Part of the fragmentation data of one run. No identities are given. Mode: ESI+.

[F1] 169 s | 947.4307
947.4282 [100];
943.4714 [12];
929.4182 [17];
779.3691 [10];
732.3194 [19];
731.3176 [40];
713.3143 [16];
695.2954 [16];
630.2769 [20];
615.2748 [13];
604.2979 [10];
603.3039 [31];
566.2479 [10];
553.2389 [10];
444.2357 [11];
428.2540 [10];
402.2373 [10];
318.1274 [11];
244.1289 [15];
217.1176 [16];
215.1375 [12];
203.0988 [21]

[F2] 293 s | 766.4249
725.3970 [22];
653.2928 [13];
618.3672 [14];
585.3286 [16];
584.3333 [26];
583.3193 [19];
547.6754 [13];
541.3481 [13];
472.2348 [15];
463.7578 [14];
438.2665 [14];
389.2107 [14];
345.1954 [13];
344.1802 [100];
343.1761 [18];
340.1776 [14];
311.1641 [16];
245.1081 [16];
230.1217 [18];
227.1039 [39];
116.0700 [13];
86.0990 [23]

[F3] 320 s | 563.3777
563.3766 [100];
489.2621 [8];
417.9293 [8];
398.1455 [9];
368.1039 [13];
367.8636 [8];
340.9856 [12];
321.0053 [12];
284.1932 [8];
265.1365 [8];
260.0531 [8];
254.8729 [10];
249.0542 [10];
245.1324 [8];
241.1337 [7];
229.1528 [8];
217.0759 [10];
176.0681 [9];
148.0829 [7];
127.0842 [8];
86.0973 [8];
84.0420 [10]

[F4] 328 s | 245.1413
221.0329 [28];
209.9100 [16];
207.2171 [25];
206.0711 [19];
201.1364 [34];
185.1399 [29];
174.1318 [19];
172.0721 [52];
163.1105 [30];
162.0814 [29];
160.0755 [76];
159.0689 [100];
157.0666 [29];
154.0763 [32];
133.0761 [25];
127.0079 [22];
120.0834 [26];
119.0836 [30];
118.0057 [28];
116.9886 [21];
116.9564 [22];
100.9900 [30]

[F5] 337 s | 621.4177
621.4180 [100];
527.8350 [11];
494.8127 [14];
471.9511 [12];
431.2037 [13];
414.2625 [11];
394.0931 [11];
388.4542 [11];
382.0046 [13];
376.1948 [10];
371.1223 [12];
345.8920 [12];
334.9911 [12];
328.1207 [10];
308.0764 [11];
266.1273 [13];
265.0193 [12];
226.9354 [12];
195.1110 [12];
159.0960 [11];
135.0925 [10];
86.9755 [10]

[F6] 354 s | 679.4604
679.4598 [100];
656.5132 [9];
615.3210 [10];
565.1802 [9];
542.2690 [9];
540.8487 [9];
540.3126 [10];
494.2998 [9];
491.0698 [9];
455.6571 [10];
420.2358 [9];
397.1258 [9];
363.1803 [10];
314.2870 [11];
293.1667 [10];
281.0677 [9];
208.0275 [9];
204.0327 [9];
184.9234 [11];
130.9973 [9];
110.0651 [9];
93.0439 [12]

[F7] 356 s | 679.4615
679.4592 [100];
643.0153 [7];
619.0016 [7];
539.5977 [7];
501.1975 [8];
475.2357 [6];
464.9302 [7];
437.1990 [7];
422.9143 [8];
421.8521 [7];
412.7273 [7];
363.1773 [8];
344.1424 [8];
323.1673 [8];
318.1479 [6];
272.9971 [11];
258.9674 [8];
223.1366 [7];
173.0372 [11];
167.0184 [9];
157.1340 [8];
140.0615 [7]

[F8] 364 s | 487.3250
487.3230 [100];
445.2720 [29];
431.2797 [12];
425.0956 [13];
367.3240 [11];
362.0601 [14];
355.2159 [16];
337.1269 [12];
335.0398 [15];
325.9640 [14];
308.9357 [14];
254.9487 [14];
249.8733 [16];
237.9520 [12];
225.0200 [13];
202.1080 [13];
193.0480 [12];
185.1426 [17];
164.9845 [11];
149.1175 [12];
143.0913 [12];
131.0008 [13]

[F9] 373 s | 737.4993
737.5021 [100];
699.0087 [8];
592.5368 [9];
559.7585 [8];
506.2384 [11];
497.2169 [9];
480.4103 [13];
455.0846 [9];
438.1904 [15];
437.1893 [20];
431.2245 [9];
365.7346 [12];
360.1713 [11];
295.8175 [8];
279.8693 [10];
212.9972 [9];
176.0388 [8];
164.9972 [8];
149.0179 [9];
129.1031 [10];
119.1009 [10];
77.9458 [9]

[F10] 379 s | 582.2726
521.2653 [16];
490.2256 [16];
448.1850 [38];
447.2463 [15];
447.1842 [100];
431.2204 [16];
429.6655 [15];
429.1681 [32];
418.9167 [16];
416.2355 [15];
407.9667 [16];
392.6739 [16];
311.2004 [15];
254.0116 [28];
246.9780 [19];
238.9711 [16];
223.1184 [15];
212.0698 [18];
210.9712 [17];
188.9488 [15];
140.1177 [20];
135.1226 [19]

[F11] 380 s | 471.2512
455.3092 [7];
447.1759 [12];
443.2456 [7];
432.2247 [14];
431.2157 [100];
427.2827 [8];
413.2029 [13];
364.9555 [6];
351.2514 [8];
347.1205 [8];
315.1122 [7];
311.2552 [18];
264.7508 [8];
241.2134 [7];
223.1361 [8];
215.1728 [8];
194.9972 [7];
177.0054 [8];
163.1459 [7];
131.0041 [10];
120.9639 [16];
76.9102 [6]

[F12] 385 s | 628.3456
545.3165 [6];
544.3023 [12];
342.1031 [6];
326.2752 [26];
325.2733 [100];
324.0870 [6];
294.0698 [9];
293.1259 [5];
286.0724 [5];
220.0333 [6];
216.0710 [8];
206.0998 [9];
188.0889 [25];
170.0776 [12];
155.0096 [5];
152.0725 [10];
149.1368 [5];
140.0752 [7];
134.0583 [5];
122.0587 [6];
106.0645 [6];
95.0876 [10]

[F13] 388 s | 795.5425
795.5395 [100];
735.3176 [11];
643.1543 [9];
622.9973 [12];
620.9695 [10];
612.8128 [9];
611.0474 [12];
546.2592 [14];
448.1849 [11];
421.8710 [10];
384.2843 [11];
383.2251 [11];
318.1149 [12];
303.0789 [11];
294.1372 [11];
292.2197 [12];
228.1165 [10];
208.1133 [12];
156.0911 [11];
149.0201 [13];
131.0017 [10];
118.0940 [11]

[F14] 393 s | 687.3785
596.3403 [5];
595.3319 [10];
412.1939 [4];
411.1912 [11];
410.1922 [26];
409.7356 [5];
409.1887 [100];
409.1425 [5];
406.2021 [4];
354.1693 [4];
353.1674 [17];
336.1522 [6];
335.1531 [30];
317.1442 [9];
141.9972 [5]

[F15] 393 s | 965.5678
871.2135 [4];
730.3630 [4];
595.3292 [10];
436.0268 [4];
411.1914 [9];
410.1935 [17];
409.1905 [100];
407.0961 [4];
249.0005 [4]

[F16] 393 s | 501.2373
447.1512 [10];
410.1944 [14];
409.1906 [42];
355.1653 [13];
354.1624 [17];
353.1646 [100];
347.0987 [10];
337.1672 [12];
336.1488 [33];
335.2243 [9];
335.1510 [98];
319.0880 [13];
318.1508 [10];
317.1407 [52];
308.1606 [11];
291.1554 [11];
291.0740 [11];
248.1480 [11];
228.9676 [11];
226.1487 [9];
192.0632 [11];
133.9237 [11]

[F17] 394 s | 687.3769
685.4271 [11];
595.3259 [11];
549.4801 [10];
502.1355 [10];
474.1168 [10];
466.0354 [8];
458.2149 [8];
410.1922 [24];
409.2600 [9];
409.1897 [100];
372.2142 [8];
354.1624 [9];
353.1639 [22];
346.1727 [8];
337.1628 [9];
335.1512 [28];
323.1645 [8];
317.1421 [11];
280.7043 [11];
212.1014 [10];
185.1233 [8];
84.0800 [8]

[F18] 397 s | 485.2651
483.1935 [6];
461.1988 [8];
446.2348 [9];
445.2327 [100];
427.2190 [26];
423.1133 [6];
418.8142 [5];
406.0689 [5];
325.2684 [17];
270.9271 [5];
262.8423 [5];
196.0143 [5];
191.0255 [5];
183.1460 [5];
173.1883 [5];
165.8867 [5];
164.0072 [6];
146.0309 [5];
125.0948 [5];
120.9642 [7];
117.0894 [5];
80.9525 [5]

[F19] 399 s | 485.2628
461.1905 [19];
457.1976 [12];
448.9421 [11];
447.2252 [13];
446.2396 [15];
445.2327 [100];
427.2242 [21];
405.1715 [11];
397.2318 [12];
365.2574 [22];
364.9621 [11];
363.1490 [13];
347.2493 [18];
325.2744 [33];
291.2289 [16];
273.1842 [14];
271.9469 [13];
235.1505 [12];
195.0045 [12];
185.0121 [11];
132.0982 [14];
95.0834 [13]

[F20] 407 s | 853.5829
853.5798 [100];
763.9802 [8];
741.3310 [8];
737.7197 [8];
708.9565 [8];
695.2716 [8];
641.2159 [12];
630.8330 [10];
609.1531 [8];
576.8235 [9];
552.5015 [12];
477.1784 [10];
458.2836 [10];
455.9163 [12];
409.0033 [8];
374.9313 [9];
300.2585 [9];
208.9979 [8];
202.0499 [10];
176.0625 [8];
159.0660 [9];
117.0905 [9]

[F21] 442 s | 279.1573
234.1311 [14];
219.1101 [8];
218.1078 [8];
217.0990 [15];
203.0799 [16];
201.0481 [13];
196.0592 [10];
175.0590 [16];
166.0791 [11];
155.0977 [9];
154.0787 [11];
153.0613 [11];
150.0876 [16];
150.0287 [21];
149.0236 [100];
138.0616 [10];
133.1013 [14];
128.8561 [11];
121.0268 [23];
98.9547 [12];
84.0819 [11];
61.0907 [13]

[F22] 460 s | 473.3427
473.3433 [100];
467.2001 [8];
431.4758 [8];
419.1318 [8];
412.3384 [11];
389.2104 [8];
354.2044 [8];
336.9183 [11];
330.1799 [8];
242.2146 [8];
237.1488 [7];
226.9442 [10];
203.0881 [8];
202.1034 [11];
201.0985 [7];
193.0449 [11];
149.0565 [9];
140.0681 [8];
132.0048 [12];
109.0995 [11];
100.0789 [8];
88.0429 [9]

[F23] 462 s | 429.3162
429.3155 [100];
424.3287 [7];
393.1934 [6];
355.2227 [6];
325.3355 [6];
311.2946 [6];
296.9396 [8];
275.1300 [7];
274.9322 [6];
250.9770 [8];
241.0280 [7];
233.1219 [7];
229.0965 [8];
214.9773 [6];
191.1299 [7];
165.0148 [7];
164.9306 [5];
161.0148 [7];
152.0126 [7];
137.1310 [7];
135.0207 [8];
131.0063 [6]

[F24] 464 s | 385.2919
385.2922 [100];
348.2830 [8];
326.3387 [7];
325.3234 [13];
324.3260 [14];
322.6698 [7];
302.9476 [7];
283.3417 [6];
269.9546 [7];
218.0429 [7];
210.1257 [7];
200.0146 [8];
175.1456 [8];
168.0884 [7];
167.0333 [7];
164.1962 [10];
162.1266 [6];
143.0840 [7];
137.1310 [6];
137.0751 [8];
131.0018 [7];
97.1005 [9]

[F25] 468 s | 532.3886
532.3869 [100];
497.1535 [35];
437.1177 [27];
352.2162 [24];
322.1588 [28];
317.2040 [24];
305.1587 [24];
281.1337 [44];
275.0439 [25];
268.9719 [29];
258.8607 [25];
257.1141 [26];
246.1470 [27];
220.9554 [26];
214.1587 [38];
204.0550 [29];
195.1189 [29];
190.1224 [27];
173.0704 [27];
171.1119 [30];
143.0195 [27];
89.0585 [24]

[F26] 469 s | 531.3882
531.3861 [100];
474.3380 [9];
417.2180 [7];
365.1972 [9];
359.1869 [8];
351.2452 [8];
311.1827 [10];
298.1642 [7];
276.1237 [9];
273.0568 [8];
266.8348 [11];
262.0954 [8];
233.2770 [9];
213.1248 [11];
204.9310 [8];
204.0639 [10];
177.1668 [8];
176.0625 [10];
153.1178 [10];
139.0771 [7];
111.0748 [8];
85.0251 [10]

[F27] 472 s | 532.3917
532.3917 [100];
529.3627 [49];
475.4004 [46];
409.7078 [52];
385.0849 [48];
383.0162 [52];
367.0861 [55];
356.2849 [41];
351.2484 [46];
337.9601 [42];
328.3195 [51];
317.2125 [43];
308.9221 [45];
302.1669 [42];
267.1909 [57];
238.9623 [43];
229.1484 [41];
187.1200 [47];
166.1281 [67];
157.1216 [47];
115.0786 [52];
99.0834 [50]

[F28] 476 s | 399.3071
399.3075 [100];
397.3154 [13];
397.2252 [15];
321.9343 [10];
311.8489 [10];
311.3015 [12];
308.3237 [10];
308.0100 [9];
280.9439 [12];
249.1850 [12];
229.1595 [10];
216.9140 [9];
210.0535 [11];
189.0823 [13];
177.0712 [10];
166.9715 [11];
162.0506 [14];
140.0704 [10];
139.0042 [10];
135.0045 [15];
121.0634 [11];
105.0655 [10]

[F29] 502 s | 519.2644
519.2619 [100];
517.3766 [4];
516.3835 [4];
516.3453 [3];
489.3179 [7];
463.2588 [3];
458.8239 [5];
406.2095 [4];
405.2365 [3];
378.3445 [4];
372.8591 [4];
363.1720 [7];
344.2301 [4];
323.1629 [4];
268.8453 [3];
243.1345 [4];
209.1472 [4];
184.9747 [5];
177.0874 [3];
162.9935 [3];
157.0863 [3];
149.0165 [4]

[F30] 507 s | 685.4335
685.4338 [68];
681.3456 [8];
544.9524 [6];
519.2486 [9];
515.9499 [8];
489.3266 [7];
456.9818 [11];
445.4790 [7];
419.2256 [7];
408.7737 [6];
362.1580 [7];
355.2755 [11];
354.2694 [20];
353.2650 [100];
352.1385 [7];
311.1125 [7];
265.2491 [7];
189.0088 [7];
180.8798 [7];
163.0519 [6];
135.0034 [9];
125.1283 [7]

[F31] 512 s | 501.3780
501.3723 [100];
499.4530 [10];
499.2757 [9];
498.2892 [8];
498.0235 [10];
490.2152 [9];
466.3616 [10];
457.3005 [8];
353.2435 [8];
340.0344 [11];
335.2455 [10];
244.8516 [9];
239.0476 [15];
224.1527 [13];
212.1420 [11];
195.0553 [8];
176.0702 [16];
167.0641 [9];
149.0930 [9];
148.1744 [8];
121.0613 [12];
102.0916 [9]

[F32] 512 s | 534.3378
534.3392 [100];
531.3801 [9];
497.2738 [11];
478.2727 [8];
474.3680 [11];
441.2126 [13];
423.2131 [8];
422.2150 [32];
419.2417 [14];
390.2897 [8];
348.1396 [9];
338.3466 [11];
307.1906 [12];
307.1064 [11];
299.6969 [11];
283.2815 [10];
277.0658 [12];
267.1204 [8];
239.1460 [9];
203.1051 [9];
184.1374 [12];
179.1754 [9]

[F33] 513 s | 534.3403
534.3394 [100];
497.2879 [10];
485.3465 [7];
441.2183 [9];
426.8965 [8];
423.2254 [18];
422.2174 [18];
419.2327 [9];
402.2408 [8];
363.1735 [11];
318.1508 [7];
307.1455 [8];
307.1035 [10];
284.1188 [8];
275.0281 [7];
264.9644 [8];
256.2357 [10];
222.1039 [7];
196.1064 [7];
162.0508 [7];
140.0683 [7];
92.0666 [8]

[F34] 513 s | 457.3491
457.3494 [100];
455.3281 [6];
415.8137 [6];
413.2530 [7];
392.9298 [6];
365.0543 [5];
288.0461 [6];
277.2480 [6];
277.2140 [6];
271.1221 [5];
240.1033 [6];
229.0065 [7];
217.1985 [5];
205.1132 [8];
197.9761 [6];
175.0352 [8];
171.9794 [5];
167.1028 [6];
165.1325 [7];
133.0783 [8];
119.0857 [7];
84.0782 [7]

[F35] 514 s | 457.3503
457.3528 [100];
455.3310 [10];
422.3663 [11];
417.1976 [9];
353.2368 [8];
319.0028 [14];
295.1139 [10];
277.2190 [13];
267.1112 [11];
259.2040 [9];
257.2489 [8];
256.2614 [9];
211.1302 [8];
195.0280 [9];
184.8912 [11];
177.0691 [8];
176.0996 [11];
161.0605 [9];
147.1215 [13];
121.0725 [13];
107.9648 [9];
81.0350 [13]

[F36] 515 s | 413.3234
413.3229 [100];
404.2133 [4];
376.3148 [6];
373.1515 [6];
372.1690 [5];
371.1534 [5];
357.2346 [6];
327.8259 [5];
326.1938 [7];
293.3032 [5];
264.8450 [5];
263.8398 [4];
248.0572 [5];
215.0303 [5];
204.1182 [6];
175.0328 [4];
129.1000 [7];
116.0488 [6];
102.0898 [6];
102.0577 [6];
99.1189 [8];
84.0811 [5]

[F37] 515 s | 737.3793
737.3748 [15];
715.2912 [15];
680.4243 [40];
679.4170 [100];
599.5035 [20];
551.5118 [30];
536.7195 [15];
490.2998 [15];
471.3602 [16];
427.0737 [18];
373.1975 [15];
296.9061 [17];
276.9009 [15];
274.2147 [15];
267.2542 [18];
259.1848 [20];
251.1698 [15];
185.0781 [15];
184.0722 [91];
121.0987 [19];
119.8659 [16];
116.0852 [16]

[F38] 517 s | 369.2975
369.2962 [100];
367.7411 [8];
349.3058 [13];
344.2158 [10];
326.3338 [12];
325.3182 [14];
324.3320 [37];
314.1252 [11];
298.8823 [17];
279.1150 [11];
268.2592 [25];
250.9712 [16];
246.1540 [12];
238.0900 [14];
189.1211 [19];
183.1813 [25];
181.1689 [18];
169.0126 [12];
130.9974 [14];
126.0575 [20];
49.0199 [13]

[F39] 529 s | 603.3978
603.3990 [100];
543.3752 [16];
521.3931 [33];
491.2876 [35];
466.3596 [15];
448.2873 [16];
437.3440 [15];
418.2890 [20];
409.2637 [25];
395.8481 [17];
390.2133 [18];
383.2185 [14];
362.1913 [15];
346.8065 [15];
330.1663 [17];
325.2461 [17];
325.2166 [21];
306.2027 [15];
297.2147 [15];
241.1553 [15];
226.9688 [14];
159.0963 [14]

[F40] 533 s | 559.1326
559.1323 [100];
556.4820 [15];
542.6133 [11];
467.3471 [10];
390.3148 [10];
341.9079 [11];
336.2085 [13];
316.9544 [11];
313.2703 [11];
305.8414 [12];
289.8515 [12];
272.3027 [15];
260.1656 [12];
241.9527 [11];
234.0709 [12];
226.0595 [11];
225.0712 [13];
177.1144 [12];
176.0630 [11];
175.0384 [12];
87.0463 [13];
67.0645 [14]

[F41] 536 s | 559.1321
559.1282 [100];
557.4006 [21];
557.3393 [19];
418.2785 [12];
413.2966 [15];
381.9041 [14];
379.3172 [14];
358.0656 [14];
357.0573 [13];
349.8636 [12];
320.2005 [12];
307.8885 [13];
305.9556 [14];
301.2113 [54];
299.0750 [15];
237.1463 [15];
227.0316 [14];
225.8619 [12];
224.0669 [12];
205.1192 [12];
163.1106 [15];
149.0593 [12]

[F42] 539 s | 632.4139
632.4131 [100];
630.4084 [15];
629.4197 [13];
576.3911 [15];
573.3914 [42];
572.3923 [34];
570.3726 [15];
520.2883 [26];
519.3067 [11];
518.2847 [15];
460.2677 [26];
459.8300 [12];
457.2546 [14];
457.0888 [13];
408.1650 [13];
348.1413 [14];
308.1544 [29];
301.2120 [39];
277.1093 [13];
249.1198 [12];
234.1434 [11];
109.0623 [11]

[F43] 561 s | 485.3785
485.3810 [100];
483.3607 [9];
483.3069 [11];
452.3905 [9];
445.2687 [12];
441.2925 [12];
429.3144 [10];
373.1888 [13];
311.0525 [11];
307.9818 [13];
293.1730 [14];
286.8491 [10];
265.0707 [10];
262.1786 [12];
260.2573 [11];
185.8922 [14];
184.8840 [10];
162.9071 [10];
157.0836 [9];
142.0750 [11];
134.9999 [12];
123.0113 [11]

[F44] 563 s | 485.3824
485.3803 [100];
483.5264 [8];
461.3784 [8];
419.3032 [8];
399.6932 [10];
383.0661 [9];
373.1972 [12];
301.2099 [8];
284.8129 [10];
284.1021 [13];
264.2174 [12];
261.1823 [8];
222.2788 [10];
185.8880 [12];
184.8897 [9];
175.0379 [10];
157.1238 [8];
152.9973 [10];
138.0686 [12];
123.1196 [9];
109.1017 [11];
87.0942 [13]

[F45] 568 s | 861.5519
731.4169 [31];
721.4653 [15];
676.3935 [21];
638.2993 [23];
637.2888 [19];
619.2858 [28];
581.2433 [29];
564.2250 [14];
563.2373 [20];
562.1169 [16];
528.2988 [19];
527.2988 [100];
473.2410 [15];
472.2424 [19];
471.3048 [17];
471.2399 [100];
441.2178 [14];
416.1860 [30];
415.1729 [82];
267.1854 [17];
173.1492 [18];
164.1452 [14]

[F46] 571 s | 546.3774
546.3765 [100];
544.3599 [23];
543.4155 [15];
490.3108 [24];
489.3184 [21];
437.2142 [20];
434.2591 [15];
432.3078 [12];
432.2318 [13];
377.1889 [26];
298.3401 [11];
266.1508 [11];
241.1215 [13];
209.0773 [11];
185.0783 [12];
183.0653 [55];
165.0528 [24];
147.0398 [11];
138.0596 [10];
137.0575 [10];
135.1160 [11];
119.0643 [10]

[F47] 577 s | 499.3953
499.3971 [100];
457.2861 [11];
453.1869 [17];
350.1907 [11];
301.1860 [11];
288.8871 [12];
282.1088 [16];
270.1086 [10];
262.1536 [13];
261.9508 [15];
244.1526 [12];
237.2319 [12];
205.1333 [10];
205.0906 [10];
186.8833 [10];
184.8868 [11];
176.0653 [15];
175.1090 [11];
140.0684 [12];
117.0252 [10];
101.0609 [16];
87.0479 [13]

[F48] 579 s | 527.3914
527.3914 [100];
525.4239 [14];
463.1779 [10];
408.2397 [12];
357.0577 [12];
355.2382 [11];
332.1808 [13];
289.1302 [10];
283.2651 [12];
250.1058 [10];
242.8434 [11];
213.0726 [11];
209.1128 [12];
190.8994 [10];
184.9154 [13];
165.0866 [10];
165.0559 [10];
147.1190 [10];
140.0636 [13];
118.0639 [14];
109.0991 [12];
67.0138 [11]

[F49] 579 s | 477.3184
477.3181 [100];
475.2865 [9];
438.3455 [8];
419.3070 [8];
417.3141 [6];
366.1956 [17];
365.1899 [27];
312.2953 [6];
311.2958 [11];
277.9700 [7];
254.0699 [7];
253.0680 [14];
218.0107 [6];
185.8870 [6];
182.0716 [8];
181.1206 [8];
177.0424 [8];
154.0572 [11];
153.0545 [25];
134.8730 [7];
115.0912 [7];
102.0977 [8]

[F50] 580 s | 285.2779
214.0923 [10];
202.0817 [11];
201.0704 [11];
200.1075 [12];
200.0715 [10];
189.0830 [23];
188.0685 [36];
186.0537 [61];
176.0650 [14];
175.2088 [10];
175.0617 [100];
172.9792 [11];
170.0555 [10];
161.0502 [10];
155.8926 [14];
148.0704 [14];
147.0670 [49];
146.0606 [28];
133.0553 [12];
119.0791 [11];
118.0660 [13];
96.8558 [11]

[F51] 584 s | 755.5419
753.4754 [55];
752.4899 [36];
664.4511 [33];
448.3580 [33];
447.2957 [37];
412.2015 [35];
313.1989 [82];
304.1501 [39];
302.2077 [47];
291.2141 [45];
244.1573 [53];
233.1775 [52];
217.1023 [63];
215.1393 [47];
203.1364 [35];
194.9984 [46];
186.1208 [70];
176.1416 [32];
175.1335 [52];
132.1034 [90];
117.0894 [100];
87.0433 [32]

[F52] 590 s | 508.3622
508.3673 [8];
506.3346 [8];
505.3324 [14];
504.9155 [8];
491.2024 [8];
316.1897 [9];
307.1736 [8];
271.2664 [12];
266.1437 [8];
258.1456 [9];
195.1251 [12];
191.1853 [10];
167.0357 [12];
150.0258 [9];
149.0458 [9];
149.0230 [100];
148.8651 [11];
143.9081 [10];
119.0911 [12];
118.0852 [34];
116.0658 [11];
114.8909 [9]

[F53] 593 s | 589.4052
519.3422 [6];
434.2817 [6];
414.2625 [8];
413.2631 [18];
354.3093 [6];
316.1469 [7];
302.1801 [7];
299.1466 [6];
286.1395 [7];
258.1485 [6];
247.2059 [7];
245.1183 [7];
234.1461 [7];
225.9212 [7];
225.1092 [6];
201.1437 [6];
200.1292 [17];
199.1288 [100];
197.1114 [10];
176.1043 [7];
129.0591 [6];
119.1398 [8]

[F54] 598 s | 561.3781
561.3781 [100];
559.8676 [11];
559.5143 [21];
559.4545 [12];
559.3856 [49];
558.4623 [14];
449.3106 [13];
449.2495 [12];
432.9193 [13];
356.3148 [11];
327.3296 [11];
274.1852 [12];
254.0610 [13];
238.1161 [14];
237.1120 [23];
197.1186 [12];
195.0670 [12];
193.0868 [16];
181.1224 [12];
181.0942 [12];
162.0486 [12];
134.0228 [12]

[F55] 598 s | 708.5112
706.5405 [10];
705.4413 [15];
704.7820 [14];
665.4617 [19];
663.4582 [55];
607.3881 [100];
599.5007 [15];
577.3830 [12];
552.3328 [32];
551.3320 [43];
495.2727 [15];
465.3459 [12];
419.2509 [10];
354.2577 [12];
344.7917 [13];
342.7681 [11];
317.1876 [14];
246.1137 [13];
242.8407 [12];
197.0795 [13];
184.8903 [15];
161.0934 [11]

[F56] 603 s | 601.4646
601.4658 [100];
599.4308 [6];
599.2574 [7];
585.4827 [7];
553.4640 [6];
487.2971 [7];
463.1861 [7];
366.2363 [7];
362.2336 [7];
322.1594 [7];
312.3339 [6];
308.1845 [7];
295.8310 [7];
295.1851 [7];
284.8396 [7];
277.1718 [7];
237.1152 [8];
227.2079 [6];
215.0999 [7];
169.0460 [7];
141.0840 [8];
135.0046 [7]

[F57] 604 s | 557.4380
557.4377 [100];
555.2576 [3];
554.3937 [3];
515.3127 [5];
507.3666 [3];
498.3750 [3];
483.3346 [3];
463.4008 [3];
448.2751 [3];
397.8953 [3];
334.1624 [4];
330.7009 [3];
319.2408 [3];
311.2883 [4];
302.1805 [3];
276.1571 [3];
256.2742 [3];
252.8803 [3];
204.8544 [3];
135.1250 [4];
124.0900 [3];
87.0461 [5]

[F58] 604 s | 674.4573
674.4628 [100];
672.4353 [11];
669.4591 [14];
645.4165 [14];
617.3997 [19];
612.4650 [13];
536.4340 [11];
486.2365 [12];
407.9550 [11];
407.3007 [11];
292.1638 [11];
249.1229 [13];
244.1620 [13];
239.0954 [11];
239.0051 [12];
237.0767 [25];
219.0719 [13];
200.1641 [12];
199.1164 [12];
170.1606 [15];
164.1939 [11];
138.1271 [12]

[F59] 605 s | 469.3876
469.3879 [100];
467.3940 [8];
466.3607 [5];
428.7108 [7];
427.2837 [4];
385.9203 [7];
358.2088 [6];
342.1135 [5];
311.2922 [6];
283.2556 [6];
277.1758 [5];
277.0368 [5];
263.0914 [5];
254.2734 [6];
242.9585 [6];
239.1252 [8];
198.9623 [5];
190.9657 [7];
155.0899 [4];
151.1932 [4];
147.1193 [5];
109.1019 [8]

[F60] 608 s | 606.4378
606.4368 [14];
604.4957 [7];
604.4177 [10];
603.4064 [5];
546.4133 [9];
544.9866 [4];
435.2943 [10];
434.2903 [20];
416.2830 [5];
388.2916 [9];
324.1626 [7];
323.1679 [12];
322.1647 [100];
304.1537 [21];
294.1690 [5];
277.1606 [9];
276.1588 [33];
258.1455 [11];
217.1204 [8];
216.0696 [5];
162.1373 [4];
108.9068 [5]

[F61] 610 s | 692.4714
692.4693 [100];
690.4806 [14];
689.4731 [36];
688.4811 [23];
633.4375 [21];
632.4493 [17];
580.3466 [13];
552.5111 [35];
551.5034 [55];
529.0114 [10];
520.3250 [18];
416.1856 [11];
313.2744 [15];
308.1474 [10];
239.2332 [10];
220.2156 [11];
205.1254 [11];
198.9654 [10];
198.0467 [13];
160.0735 [10];
157.1293 [14];
134.0184 [11]

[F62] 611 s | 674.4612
674.4612 [100];
614.4435 [9];
576.4966 [9];
422.2604 [11];
421.2570 [39];
417.3000 [14];
391.2844 [10];
336.2220 [10];
335.2177 [36];
295.1375 [17];
294.1368 [36];
293.1737 [15];
276.1180 [14];
266.2547 [9];
260.1688 [11];
239.0895 [11];
235.1366 [9];
207.1346 [20];
169.0632 [9];
164.1051 [12];
136.9012 [9];
107.9175 [10]

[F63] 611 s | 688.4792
688.4788 [100];
686.4559 [16];
685.5135 [9];
685.4498 [15];
631.4171 [9];
577.3576 [7];
576.3555 [7];
551.5455 [8];
551.5014 [15];
505.3590 [7];
342.7575 [7];
308.1422 [8];
307.1500 [6];
294.1044 [7];
278.1367 [7];
262.1384 [8];
251.0906 [13];
244.1221 [7];
234.1512 [7];
233.1442 [8];
190.0220 [7];
186.1235 [8]

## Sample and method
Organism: Achromobacter xylosoxidans
MS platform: maXis
Preparation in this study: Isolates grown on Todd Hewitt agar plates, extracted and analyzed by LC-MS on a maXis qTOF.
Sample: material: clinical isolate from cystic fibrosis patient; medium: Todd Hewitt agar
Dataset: CF Strains Todd Hewitt Agar
